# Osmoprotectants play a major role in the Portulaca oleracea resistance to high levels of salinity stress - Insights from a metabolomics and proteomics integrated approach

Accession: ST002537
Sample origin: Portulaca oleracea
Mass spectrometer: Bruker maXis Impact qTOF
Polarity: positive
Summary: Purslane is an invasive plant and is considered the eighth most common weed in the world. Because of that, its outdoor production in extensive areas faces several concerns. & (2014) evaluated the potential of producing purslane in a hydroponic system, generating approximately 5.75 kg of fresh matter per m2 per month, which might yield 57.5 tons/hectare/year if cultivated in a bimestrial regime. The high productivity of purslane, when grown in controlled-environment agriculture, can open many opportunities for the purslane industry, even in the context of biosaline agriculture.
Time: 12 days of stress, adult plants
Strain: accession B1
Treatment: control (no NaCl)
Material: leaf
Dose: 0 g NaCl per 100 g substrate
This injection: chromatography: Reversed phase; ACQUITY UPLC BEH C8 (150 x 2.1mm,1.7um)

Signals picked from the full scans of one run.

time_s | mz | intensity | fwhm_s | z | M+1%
1032 | 162.0 | 6.7e4 | 2 | - | -
1032 | 185.0 | 5.0e4 | 2 | - | -
1032 | 146.0 | 3.5e4 | 2 | - | -
1032 | 164.0 | 2.6e4 | 2 | - | -
1032 | 187.0 | 1.8e4 | 2 | - | -
1032 | 118.0 | 1.5e4 | 3 | - | -
1032 | 115.0 | 1.3e4 | 2 | - | -
1032 | 309.9 | 1.1e4 | 2 | - | -
1032 | 320.9 | 8.8e3 | 4 | - | -
1032 | 291.9 | 8.7e3 | 2 | - | -
1032 | 293.9 | 6.3e3 | 2 | - | -
1032 | 133.0 | 5.7e3 | 2 | - | -
1032 | 489.8 | 4.9e3 | 2 | - | -
1032 | 268.9 | 4.7e3 | 2 | - | -
1032 | 250.9 | 4.6e3 | 2 | - | -
1032 | 302.9 | 4.5e3 | 3 | - | -
1032 | 182.0 | 4.2e3 | 2 | - | -
1032 | 128.0 | 3.8e3 | 2 | - | -
1032 | 286.9 | 3.8e3 | 1 | - | -
1032 | 270.9 | 3.6e3 | 2 | - | -
1032 | 322.9 | 3.5e3 | 3 | - | -
1032 | 202.0 | 3.5e3 | 3 | - | -
1032 | 252.9 | 3.5e3 | 2 | - | -
1032 | 281.9 | 3.5e3 | 2 | - | -
1032 | 263.9 | 3.3e3 | 2 | - | -
1032 | 99.5 | 2.3e5 | 1 | - | -
1032 | 224.1 | 3.8e4 | 3 | 1 | 14
1032 | 96.5 | 1.1e4 | 1 | - | -
1032 | 141.0 | 1.1e4 | 2 | - | -
1032 | 140.0 | 8.9e3 | 2 | - | -
1032 | 311.9 | 8.2e3 | 2 | - | -
1032 | 148.0 | 5.1e3 | 3 | - | -
1032 | 142.0 | 4.4e3 | 2 | - | -
1032 | 104.0 | 4.0e3 | 2 | - | -
1032 | 332.9 | 3.8e3 | 2 | - | -
1032 | 334.9 | 3.6e3 | 1 | - | -
1032 | 313.9 | 3.6e3 | 1 | - | -
1032 | 306.9 | 3.5e3 | 2 | - | -
1032 | 292.9 | 3.1e3 | 2 | - | -
1033 | 97.0 | 3.1e5 | 2 | - | -
1033 | 88.0 | 2.7e5 | 2 | - | -
1033 | 108.5 | 1.8e5 | 3 | - | -
1033 | 100.5 | 1.0e5 | 2 | 1 | 12
1033 | 98.0 | 1.0e5 | 2 | 1 | 2
1033 | 89.0 | 8.2e4 | 2 | 1 | 14
1033 | 109.5 | 6.3e4 | 3 | 1 | 13
1033 | 106.0 | 5.0e4 | 3 | - | -
1033 | 111.0 | 4.4e4 | 2 | - | -
1033 | 116.0 | 4.1e4 | 3 | 1 | 13
1033 | 79.0 | 2.8e4 | 2 | - | -
1033 | 117.0 | 2.2e4 | 3 | - | -
1033 | 134.0 | 1.9e4 | 3 | - | -
1033 | 112.0 | 1.9e4 | 2 | 1 | 12
1033 | 139.0 | 1.8e4 | 2 | - | -
1033 | 118.0 | 1.6e4 | 3 | - | -
1033 | 97.5 | 1.2e4 | 3 | - | -
1033 | 99.0 | 1.2e4 | 3 | - | -
1033 | 90.5 | 1.1e4 | 3 | - | -
1033 | 80.0 | 1.1e4 | 2 | - | -
1033 | 88.5 | 1.1e4 | 3 | - | -
1033 | 109.0 | 1.0e4 | 3 | - | -
1033 | 136.0 | 8.8e3 | 2 | - | -
1033 | 149.0 | 8.6e3 | 3 | - | -
1033 | 141.0 | 7.3e3 | 3 | - | -
1033 | 110.0 | 6.8e3 | 3 | - | -
1033 | 120.0 | 6.6e3 | 3 | - | -
1033 | 93.0 | 6.6e3 | 3 | - | -
1033 | 127.0 | 6.3e3 | 2 | - | -
1033 | 89.5 | 6.2e3 | 3 | - | -
1033 | 171.0 | 6.0e3 | 2 | - | -
1033 | 84.0 | 5.8e3 | 2 | - | -
1033 | 91.5 | 5.3e3 | 2 | - | -
1033 | 117.5 | 5.0e3 | 4 | - | -
1033 | 106.5 | 4.8e3 | 2 | - | -
1033 | 125.0 | 4.4e3 | 3 | - | -
1033 | 76.0 | 4.1e3 | 3 | - | -
1033 | 112.5 | 4.0e3 | 2 | - | -
1033 | 151.0 | 3.2e3 | 3 | - | -
1033 | 92.9 | 3.2e3 | 3 | - | -
1033 | 94.0 | 3.1e3 | 2 | - | -
1033 | 107.0 | 1.6e4 | 3 | 1 | 15
1033 | 86.5 | 1.2e4 | 3 | - | -
1033 | 87.5 | 1.1e4 | 1 | - | -
1033 | 105.0 | 9.7e3 | 3 | - | -
1033 | 96.0 | 9.7e3 | 2 | - | -
1033 | 108.0 | 4.5e3 | 2 | - | -
1033 | 85.0 | 4.1e3 | 3 | - | -
1033 | 85.0 | 3.8e3 | 2 | - | -
1033 | 201.0 | 1.2e4 | 6 | - | -
1033 | 155.0 | 1.1e4 | 5 | - | -
1033 | 95.5 | 7.4e3 | 18 | - | -
1033 | 95.0 | 5.1e3 | 17 | - | -
1033 | 79.0 | 4.7e3 | 2 | - | -
1033 | 156.0 | 4.2e3 | 6 | - | -
1033 | 172.0 | 4.0e3 | 4 | - | -
1033 | 161.0 | 3.9e3 | 2 | - | -
1034 | 132.0 | 9.3e3 | 1 | - | -
1034 | 119.0 | 6.3e3 | 2 | - | -
1034 | 183.0 | 8.4e3 | 6 | 1 | 22
1034 | 173.0 | 6.6e3 | 2 | - | -
1034 | 202.0 | 4.2e3 | 7 | - | -
1034 | 179.0 | 3.6e3 | 2 | - | -
1034 | 196.0 | 3.2e3 | 31 | - | -
1034 | 154.0 | 4.7e3 | 3 | - | -
1034 | 218.0 | 3.5e3 | 6 | - | -
1035 | 141.0 | 1.2e4 | 5 | - | -
1036 | 78.0 | 1.4e4 | 15 | - | -
1037 | 132.0 | 1.5e4 | 24 | - | -
1037 | 107.5 | 4.9e3 | 11 | - | -
1037 | 87.0 | 1.4e5 | 20 | - | -
1037 | 160.0 | 2.3e4 | 4 | 1 | 9
1037 | 87.5 | 9.0e3 | 15 | - | -
1038 | 114.0 | 2.4e4 | 19 | - | -
1038 | 131.0 | 3.6e3 | 2 | - | -
1039 | 142.0 | 3.6e4 | 27 | - | -
1039 | 160.0 | 2.6e4 | 6 | - | -
1039 | 107.0 | 8.0e3 | 7 | - | -
1039 | 118.1 | 7.8e3 | 3 | - | -
1039 | 276.9 | 3.2e3 | 5 | - | -
1039 | 96.0 | 6.8e4 | 26 | - | -
1039 | 86.0 | 7.4e3 | 21 | - | -
1039 | 183.0 | 5.5e3 | 10 | - | -
1040 | 90.9 | 5.6e3 | 11 | - | -
1040 | 287.9 | 3.5e3 | 7 | - | -
1040 | 159.0 | 1.1e4 | 8 | - | -
1040 | 98.5 | 5.0e4 | 22 | - | -
1040 | 264.9 | 4.7e3 | 7 | - | -
1040 | 295.9 | 3.3e3 | 8 | - | -
1041 | 129.0 | 3.7e3 | 27 | - | -
1041 | 305.9 | 6.2e3 | 7 | - | -
1041 | 246.9 | 3.2e3 | 8 | - | -
1041 | 204.0 | 3.1e3 | 6 | - | -
1041 | 105.0 | 4.6e3 | 16 | - | -
1042 | 177.0 | 1.2e4 | 32 | - | -
1042 | 276.9 | 3.5e3 | 2 | - | -
1042 | 220.0 | 5.8e3 | 7 | - | -
1043 | 104.5 | 3.4e3 | 21 | - | -
1043 | 135.9 | 3.2e3 | 8 | - | -
1043 | 204.0 | 3.2e3 | 3 | - | -
1043 | 118.1 | 7.0e3 | 3 | - | -
1043 | 219.0 | 5.1e3 | 14 | - | -
1043 | 133.9 | 5.1e3 | 3 | - | -
1044 | 131.9 | 1.1e4 | 3 | - | -
1044 | 149.9 | 5.7e3 | 4 | - | -
1044 | 173.0 | 5.0e3 | 4 | - | -
1044 | 218.0 | 1.1e4 | 10 | - | -
1044 | 118.1 | 6.3e3 | 8 | - | -
1044 | 131.0 | 4.4e3 | 30 | - | -
1045 | 172.0 | 3.5e3 | 7 | - | -
1045 | 90.9 | 5.3e3 | 18 | - | -
1047 | 218.0 | 1.1e4 | 3 | - | -
1047 | 236.0 | 9.6e3 | 33 | - | -
1047 | 241.9 | 3.2e3 | 5 | - | -
1048 | 259.9 | 3.5e3 | 6 | - | -
1048 | 98.0 | 4.9e3 | 12 | - | -
1048 | 204.0 | 3.7e3 | 20 | - | -
1049 | 107.0 | 7.4e3 | 20 | - | -
1049 | 178.0 | 4.3e3 | 26 | - | -
1050 | 172.0 | 3.2e3 | 11 | - | -
1050 | 203.0 | 1.7e4 | 38 | - | -
1050 | 159.0 | 1.2e4 | 26 | - | -
1050 | 201.0 | 8.9e3 | 24 | - | -
1050 | 135.9 | 4.6e3 | 31 | - | -
1050 | 186.0 | 1.9e4 | 33 | - | -
1050 | 220.0 | 7.1e3 | 28 | - | -
1050 | 146.0 | 3.2e3 | 32 | - | -
1051 | 218.0 | 1.1e4 | 25 | - | -
1052 | 205.0 | 6.1e3 | 34 | - | -
1052 | 219.0 | 5.4e3 | 16 | - | -
1053 | 238.0 | 6.1e3 | 34 | - | -
1057 | 98.0 | 4.1e3 | 4 | - | -
1059 | 132.0 | 9.2e3 | 2 | - | -
1061 | 132.0 | 7.9e3 | 10 | - | -
1063 | 172.0 | 3.2e3 | 15 | - | -
1064 | 84.1 | 7.9e3 | 65 | - | -
1066 | 201.0 | 4.8e3 | 19 | - | -
1072 | 132.0 | 5.2e3 | 6 | - | -
1080 | 132.0 | 5.0e3 | 14 | - | -
